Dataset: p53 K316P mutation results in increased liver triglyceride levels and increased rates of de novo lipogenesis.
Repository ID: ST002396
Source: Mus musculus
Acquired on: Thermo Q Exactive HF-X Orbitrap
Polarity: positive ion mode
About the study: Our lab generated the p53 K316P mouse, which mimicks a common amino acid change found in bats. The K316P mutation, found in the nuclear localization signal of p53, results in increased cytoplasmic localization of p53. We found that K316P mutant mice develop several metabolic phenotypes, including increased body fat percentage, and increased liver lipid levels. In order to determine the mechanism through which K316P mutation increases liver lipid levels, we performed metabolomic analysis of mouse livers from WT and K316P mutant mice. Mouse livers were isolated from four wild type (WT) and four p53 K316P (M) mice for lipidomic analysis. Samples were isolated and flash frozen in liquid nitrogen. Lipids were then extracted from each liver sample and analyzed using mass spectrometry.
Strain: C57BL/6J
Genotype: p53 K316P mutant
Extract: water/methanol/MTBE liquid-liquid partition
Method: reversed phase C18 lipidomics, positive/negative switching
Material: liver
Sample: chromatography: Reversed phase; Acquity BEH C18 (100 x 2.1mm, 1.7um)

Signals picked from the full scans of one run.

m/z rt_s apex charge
559.4732 834 9.1e6 -
806.7230 834 8.8e6 -
1497.0544 834 8.8e6 -
928.8325 834 7.8e6 -
867.7444 835 2.7e7 -
841.7292 835 2.5e7 -
863.7084 835 1.9e7 1
677.5487 835 1.2e7 1
890.7294 835 1.0e7 1
740.6761 835 7.5e6 -
977.7557 835 6.9e6 -
1502.0047 835 6.1e6 -
1469.0210 835 4.4e6 -
1006.8809 837 2.4e7 1
978.8449 837 6.7e6 -
613.5198 837 4.6e6 -
240.2322 837 4.5e6 -
911.7877 838 2.6e7 1
980.8661 838 2.3e7 1
1801.5188 838 1.3e7 1
563.5026 838 1.2e7 -
1828.5455 838 1.1e7 -
1024.8320 838 1.1e7 1
1807.4823 838 9.0e6 1
964.8322 838 8.9e6 -
1781.4659 838 7.9e6 -
939.8173 838 6.1e6 -
981.7904 838 5.1e6 -
641.5141 838 4.1e6 -
1776.5108 839 1.9e7 1
269.2267 839 1.4e7 -
337.2736 839 1.4e7 -
960.8014 839 1.2e7 -
887.7470 839 8.2e6 1
243.2877 839 7.0e6 -
338.2773 839 5.8e6 -
1426.3917 840 2.6e7 -
957.7921 840 2.3e7 1
1752.5102 840 1.4e7 -
979.7721 840 9.2e6 -
